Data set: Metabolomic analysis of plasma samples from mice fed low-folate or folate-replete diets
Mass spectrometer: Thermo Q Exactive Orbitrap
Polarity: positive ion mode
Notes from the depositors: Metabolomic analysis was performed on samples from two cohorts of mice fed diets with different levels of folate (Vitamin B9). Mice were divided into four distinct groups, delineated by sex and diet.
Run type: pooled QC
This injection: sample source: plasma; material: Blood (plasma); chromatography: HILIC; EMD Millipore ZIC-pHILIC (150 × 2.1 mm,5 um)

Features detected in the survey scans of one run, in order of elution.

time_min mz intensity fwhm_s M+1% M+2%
11.24 968.473 1.8e5 14 - -
11.24 683.134 1.7e5 13 - -
11.24 212.081 1.7e5 13 - -
11.24 520.254 1.5e5 10 - -
11.24 280.935 1.5e5 38 - -
11.24 369.351 1.3e5 45 - -
11.24 317.179 1.2e5 10 - -
11.24 273.144 1.2e5 6 - -
11.24 626.541 1.1e5 13 - -
11.26 142.086 1.2e5 40 - -
11.26 724.514 1.1e5 12 - -
11.28 679.968 2.6e5 10 - -
11.28 441.111 1.2e5 7 - -
11.28 970.366 1.0e5 14 - -
11.28 358.912 1.0e5 8 - -
11.30 652.431 2.2e5 8 - -
11.30 716.192 1.9e5 10 - -
11.30 968.586 1.7e5 11 - -
11.30 853.246 1.5e5 11 - -
11.30 744.822 1.5e5 18 - -
11.30 829.277 1.3e5 12 - -
11.30 822.909 1.1e5 7 - -
11.32 212.091 1.0e6 13 - -
11.32 853.370 3.7e5 13 - -
11.32 750.393 2.6e5 39 - -
11.32 751.493 2.4e5 44 - -
11.32 714.233 1.9e5 13 - -
11.32 136.062 1.0e5 40 - -
11.32 680.494 9.9e4 7 - -
11.32 210.899 9.9e4 21 - -
11.34 205.118 1.0e6 10 - -
11.34 228.196 3.7e5 267 - -
11.34 234.145 3.4e5 24 - -
11.34 749.993 1.6e5 6 85 -
11.34 150.027 1.5e5 140 - -
11.34 309.094 1.1e5 14 - -
11.34 173.137 1.0e5 8 - -
11.36 744.679 3.8e5 23 - -
11.36 203.007 3.6e5 83 - -
11.36 751.393 2.3e5 10 - -
11.36 803.466 2.2e5 25 - -
11.38 681.949 3.5e5 19 - -
11.38 255.164 3.0e5 23 - -
11.38 781.962 2.8e5 20 - -
11.38 803.230 2.3e5 24 - -
11.38 715.616 1.8e5 12 - -
11.38 783.756 1.4e5 10 - -
11.38 708.373 1.2e5 8 - -
11.40 276.196 3.7e5 241 - -
11.40 803.289 3.6e5 7 - -
11.40 365.207 2.4e5 259 - -
11.40 714.375 2.3e5 19 - -
11.40 212.081 1.4e5 10 - -
11.40 358.113 1.3e5 8 - -
11.42 291.119 5.2e5 11 - -
11.42 405.161 4.8e5 11 - -
11.42 853.431 3.4e5 15 - -
11.42 683.178 2.1e5 20 - -
11.42 290.269 1.7e5 118 - -
11.44 758.885 2.8e5 17 - -
11.44 787.665 1.9e5 37 - -
11.44 716.558 1.7e5 7 - -
11.44 236.073 1.5e5 10 - -
11.44 311.095 1.1e5 23 - -
11.44 716.376 9.9e4 10 - -
11.46 683.314 2.5e5 15 - -
11.46 758.827 2.5e5 7 - -
11.46 233.124 2.0e5 7 - -
11.46 204.148 1.7e5 15 - -
11.46 710.876 1.7e5 8 - -
11.46 708.325 1.6e5 13 - -
11.46 679.880 1.5e5 17 - -
11.46 789.361 1.2e5 10 - -
11.46 125.107 1.1e5 34 - -
11.46 248.076 1.0e5 10 - -
11.48 803.348 4.2e5 12 - -
11.48 803.172 2.8e5 15 - -
11.48 683.223 2.6e5 12 - -
11.48 781.611 1.5e5 10 - -
11.48 715.806 1.5e5 23 - -
11.48 716.237 1.3e5 10 - -
11.48 334.124 1.3e5 7 - -
11.48 154.044 1.0e5 62 - -
11.50 242.642 3.0e5 17 - -
11.50 283.019 2.0e5 7 - -
11.50 853.746 1.9e5 6 - -
11.50 212.081 1.8e5 29 - -
11.50 220.925 1.8e5 67 - -
11.50 711.014 1.6e5 18 - -
11.50 875.231 1.5e5 10 - -
11.50 625.246 1.4e5 8 - -
11.50 158.129 1.1e5 12 - -
11.52 750.295 3.0e5 12 - -
11.52 750.043 2.7e5 5 - -
11.52 681.902 2.3e5 12 - -
11.52 704.576 2.1e5 97 - -
11.52 191.139 1.9e5 24 - -
11.52 782.016 1.7e5 11 - -
11.52 212.175 1.6e5 14 - -
11.52 127.039 9.8e4 5 - -
11.54 430.098 9.2e5 12 - -
11.54 164.128 2.5e5 15 - -
11.54 434.106 2.1e5 8 - -
11.54 452.080 1.7e5 12 - -
11.56 910.263 2.3e5 11 - -
11.56 298.052 2.3e5 10 - -
11.56 791.048 1.4e5 17 - -
11.56 471.059 1.4e5 8 - -
11.56 814.685 1.4e5 26 - -
11.56 465.051 1.3e5 7 - -
11.58 431.102 4.4e5 11 - -
11.58 758.495 1.5e5 8 - -
11.60 116.071 3.6e5 23 - -
11.60 853.682 2.0e5 17 - -
11.60 212.109 1.7e5 30 - -
11.62 758.717 2.4e5 11 - -
11.62 170.092 1.3e5 46 - -
11.64 290.146 5.2e5 12 - -
11.64 140.118 1.4e5 73 - -
11.64 715.854 1.3e5 12 - -
11.66 392.055 2.1e5 12 - -
11.66 853.304 1.7e5 11 - -
11.66 653.649 1.5e5 10 - -
11.66 175.119 1.4e5 11 - -
11.66 423.183 1.3e5 27 - -
11.68 487.243 3.3e5 8 - -
11.68 781.863 2.9e5 11 - -
11.68 515.249 2.8e5 11 - -
11.68 744.584 2.5e5 13 - -
11.68 164.930 1.9e5 70 - -
11.68 772.582 1.1e5 21 - -
11.70 368.257 3.2e5 40 - -
11.70 781.763 3.1e5 11 - -
11.70 715.566 1.5e5 11 - -
11.70 716.237 1.4e5 11 - -
11.70 125.090 1.2e5 57 - -
11.70 125.038 1.1e5 30 - -
11.70 124.041 1.0e5 20 - -
11.72 298.137 2.4e5 12 - -
11.72 823.013 2.2e5 18 - -
11.72 681.948 2.0e5 14 - -
11.72 132.102 1.7e5 27 - -
11.72 781.909 1.7e5 5 - -
11.72 213.123 1.1e5 8 - -
11.74 853.557 3.3e5 23 - -
11.74 433.204 2.0e5 10 - -
11.74 758.828 1.8e5 8 - -
11.76 710.785 3.1e5 11 - -
11.76 217.106 2.4e5 21 - -
11.76 74.060 9.9e4 21 - -
11.78 803.350 2.4e5 5 - -
11.78 652.344 2.2e5 6 - -
11.78 683.223 2.0e5 12 - -
11.78 125.107 1.1e5 23 - -
11.78 113.071 1.0e5 12 - -
11.80 262.140 7.9e5 12 - -
11.80 750.345 2.6e5 11 - -
11.82 205.155 3.2e5 29 - -
11.84 140.143 2.7e5 55 - -
11.84 405.199 2.4e5 32 - -
11.84 758.968 1.7e5 17 - -
11.84 759.193 1.4e5 17 - -
11.84 133.097 1.3e5 10 - -
11.84 194.988 1.1e5 7 - -
11.84 832.583 1.0e5 11 - -
11.86 714.280 1.8e5 7 - -
11.86 142.086 1.1e5 15 - -
11.92 141.051 1.6e5 65 - -
11.92 822.803 1.3e5 10 - -
11.94 218.150 6.8e5 15 - -
11.94 803.349 1.9e5 14 - -
11.96 683.374 1.7e5 10 - -
11.96 751.495 1.5e5 18 - -
11.98 201.984 5.4e5 13 - -
12.00 128.954 2.3e5 41 - -
12.00 803.466 1.5e5 13 - -
12.00 173.154 1.4e5 111 - -
12.02 236.073 1.6e5 38 - -
12.02 261.121 1.2e5 29 - -
12.04 129.102 6.2e5 17 - -
12.06 307.083 7.3e5 12 26 -
12.06 310.087 6.0e5 11 24 -
12.06 635.141 2.4e5 12 - -
12.06 744.583 2.2e5 15 - -
12.06 84.081 1.4e5 18 - -
12.06 787.664 1.2e5 17 - -
12.06 627.534 1.1e5 13 - -
12.08 641.149 2.2e5 8 - -
12.08 298.187 1.4e5 8 - -
12.08 100.024 1.1e5 27 - -
12.08 144.066 1.1e5 20 - -
12.10 250.051 1.0e6 39 - -
12.10 146.165 1.9e5 46 - -
12.10 375.223 1.2e5 5 - -
12.12 853.429 2.8e5 12 - -
12.16 803.406 2.2e5 35 - -
12.16 710.830 1.8e5 8 - -
12.16 744.536 1.6e5 7 - -
12.16 203.223 1.4e5 29 - -
12.18 759.303 2.0e5 20 - -
12.18 556.137 1.7e5 8 - -
12.20 290.087 1.7e5 49 - -
12.20 710.965 1.6e5 8 - -
12.22 175.144 8.6e5 10 - -
12.22 161.079 2.5e5 51 - -
12.22 177.102 2.1e5 14 - -
12.24 142.086 9.7e4 8 - -
12.26 788.610 9.3e5 108 - -
12.26 703.573 4.2e5 111 - -
12.26 164.921 3.0e5 18 - -
12.26 270.156 1.8e5 28 - -
12.26 87.399 1.7e5 108 - -
12.26 803.523 1.4e5 13 - -
12.26 136.022 1.1e5 50 - -
12.28 262.888 3.8e5 14 - -
12.28 202.997 2.4e5 15 - -
12.28 244.024 1.5e5 8 - -
12.29 212.106 4.0e5 100 - -
12.29 772.582 1.6e5 6 - -
12.31 142.939 5.6e5 16 - -
12.31 814.686 2.1e5 20 - -
12.31 811.665 1.8e5 19 - -
12.33 734.568 2.9e5 31 - -
12.33 800.616 2.0e5 12 - -
12.35 176.961 4.1e5 12 - -
12.35 133.028 2.8e5 5 - -
12.35 350.931 1.4e5 8 - -
12.37 137.983 2.8e5 11 - -
12.37 290.072 2.3e5 11 - -
12.37 248.021 2.3e5 5 - -
12.37 864.577 2.3e5 11 - -
12.37 470.880 1.9e5 8 - -
12.37 220.916 1.8e5 9 - -
12.39 465.925 2.3e5 8 - -
12.39 803.347 1.8e5 16 - -
12.41 212.087 4.3e5 120 - -
12.41 789.616 4.0e5 107 - -
12.43 210.061 8.4e5 7 - -
12.43 735.881 2.5e5 12 - -
12.43 212.081 1.8e5 37 - -
12.47 755.740 5.2e5 12 - -
12.47 813.681 3.6e5 33 - -
12.47 312.971 3.1e5 7 - -
12.47 193.034 2.5e5 7 - -
12.47 353.997 2.1e5 5 - -
12.49 803.410 2.2e5 14 - -
12.49 230.990 2.0e5 5 - -
12.51 256.030 9.0e5 12 - -
12.53 297.056 6.4e5 12 - -
12.53 177.102 2.8e5 29 - -
12.55 274.041 3.5e5 12 - -
12.55 735.827 2.7e5 13 - -
12.57 236.998 3.9e5 11 - -
12.57 70.065 3.8e5 19 - -
12.57 402.226 3.1e5 11 - -
12.57 278.012 2.5e5 19 - -
12.57 347.093 2.2e5 5 - -
12.59 344.184 4.2e5 13 - -
12.59 755.633 3.2e5 22 - -
12.61 155.079 2.8e5 16 - -
12.63 138.055 2.7e5 95 - -
12.63 776.791 2.1e5 12 - -
12.65 798.785 2.5e5 8 - -
12.67 212.085 3.1e5 44 - -
12.67 754.024 1.8e5 9 - -
12.67 177.061 1.8e5 7 - -
12.68 673.229 3.6e5 90 - -
12.68 735.669 2.9e5 9 - -
12.70 776.539 5.4e5 9 - -
12.72 735.856 3.4e5 25 - -
12.74 847.042 3.6e5 13 - -
12.74 806.565 2.2e5 12 - -
12.74 290.087 1.9e5 26 - -
12.74 803.173 1.9e5 13 - -
12.74 717.014 1.6e5 12 - -
12.76 146.165 1.9e5 45 - -
12.78 822.129 3.9e5 14 - -
12.80 188.139 2.1e5 11 - -
12.82 776.484 2.7e5 15 - -
12.84 755.660 4.6e5 15 - -
12.88 372.216 3.9e5 15 - -
12.88 144.102 2.3e5 14 - -
12.88 813.683 2.0e5 10 - -
12.90 755.743 4.0e5 7 - -
12.90 798.759 3.7e5 7 - -
12.92 212.105 2.5e5 24 - -
12.94 145.986 1.4e5 7 - -
12.96 798.810 2.4e5 14 - -
12.96 123.055 1.6e5 24 - -
12.98 753.741 1.7e5 6 - -
13.00 735.804 3.9e5 11 - -
13.00 248.170 2.9e5 147 - -
13.00 774.930 2.0e5 11 - -
13.04 82.014 1.7e5 310 - -
13.06 735.855 4.0e5 7 - -
13.06 755.713 3.3e5 19 - -
13.08 168.138 1.3e5 25 - -
13.10 776.566 3.8e5 7 - -
13.10 755.794 2.7e5 8 - -
13.10 755.738 2.7e5 7 - -
13.10 235.080 2.5e5 55 - -
13.10 142.948 1.4e5 24 - -
13.10 212.177 1.3e5 20 - -
13.12 755.606 3.0e5 24 - -
13.12 813.618 2.1e5 17 - -
13.12 405.199 1.7e5 22 - -
13.12 400.244 1.5e5 37 - -
13.14 212.087 3.4e5 32 - -
13.16 250.051 8.6e5 33 - -
13.18 212.106 2.4e5 22 - -
13.18 822.129 1.9e5 13 - -
13.20 236.073 1.5e5 34 - -
13.22 123.055 1.6e5 35 - -
13.24 775.257 1.9e5 12 - -
13.26 158.154 1.3e5 13 - -
13.28 128.953 4.1e5 43 - -
13.28 203.007 1.1e5 11 - -
13.30 776.650 3.2e5 6 - -
13.34 931.713 2.2e5 10 - -
13.40 173.154 1.1e5 46 - -
13.42 246.181 2.6e5 18 - -
13.42 308.091 2.6e5 17 - -
13.42 873.512 2.1e5 10 - -
13.44 231.069 1.3e5 16 - -
13.46 209.075 3.1e5 35 - -
13.46 931.475 1.6e5 14 - -
13.46 130.080 1.4e5 19 - -
13.48 873.669 2.6e5 7 - -
13.48 207.051 1.6e5 24 - -
13.50 147.106 2.5e5 16 - -
13.50 147.118 2.4e5 18 - -
13.50 293.218 1.7e5 10 - -
13.50 901.593 1.3e5 12 - -
13.52 358.200 6.2e5 12 15 -
13.52 337.169 4.1e5 21 22 -
13.52 210.109 3.8e5 33 - -
13.52 359.164 2.8e5 21 - -
13.52 185.069 1.7e5 16 - -
13.52 131.083 1.2e5 19 - -
13.54 963.807 2.0e5 11 - -
13.54 136.100 1.3e5 21 - -
13.54 102.091 1.1e5 19 - -
13.56 315.187 6.1e5 21 21 20
13.56 413.164 1.5e5 11 - -
13.58 90.095 1.9e5 21 - -
13.58 154.124 1.7e5 21 - -
13.58 962.428 1.3e5 10 - -
13.58 505.257 1.1e5 17 - -
13.60 148.110 3.2e5 19 - -
13.60 130.081 2.4e5 18 - -
13.60 147.067 1.3e5 12 - -
13.60 813.617 1.1e5 24 - -
13.60 130.048 1.1e5 12 - -
13.60 331.165 1.1e5 19 - -
13.62 191.103 1.4e5 17 - -
13.62 112.076 9.8e4 18 - -
13.64 147.065 1.4e5 27 - -
13.64 130.047 1.2e5 19 - -
13.66 177.109 1.7e5 24 - -
13.66 101.107 1.4e5 21 - -
13.66 137.116 1.3e5 22 - -
13.68 251.135 1.6e5 31 - -
13.70 991.229 1.0e5 7 - -
13.74 212.106 1.0e5 7 - -
13.74 199.091 9.7e4 23 - -
13.85 249.067 1.0e5 41 - -
13.91 910.598 1.8e5 25 - -
13.93 910.058 1.3e5 8 - -
13.93 918.192 1.3e5 18 - -
13.93 853.182 1.1e5 11 - -
13.95 853.493 3.1e5 18 - -
13.95 910.462 2.5e5 13 - -
13.95 975.133 2.0e5 23 - -
13.97 853.432 4.1e5 7 - -
13.97 803.229 3.7e5 7 - -
13.97 853.557 3.2e5 12 - -
13.97 175.109 2.6e5 13 - -
13.97 803.466 1.9e5 21 - -
13.97 909.991 1.5e5 10 231 -
13.97 803.175 1.2e5 18 - -
13.99 853.746 2.3e5 11 - -
13.99 803.525 1.5e5 13 - -
13.99 974.992 1.4e5 8 - -
13.99 918.328 1.2e5 8 - -
14.01 853.369 3.1e5 14 - -
14.01 803.290 3.0e5 8 - -
14.01 910.394 2.3e5 22 - -
14.01 983.852 1.8e5 10 - -
14.03 803.409 2.8e5 6 - -
14.03 915.526 2.2e5 7 - -
14.03 758.997 1.3e5 12 - -
14.05 975.421 1.6e5 16 - -
14.07 910.128 3.6e5 12 - -
14.07 910.260 2.6e5 17 - -
14.07 910.193 2.5e5 19 - -
14.07 975.207 2.5e5 16 - -
14.07 83.060 2.1e5 60 - -
14.07 975.493 1.8e5 19 - -
14.09 175.111 6.7e5 10 - -
14.09 803.348 2.9e5 22 - -
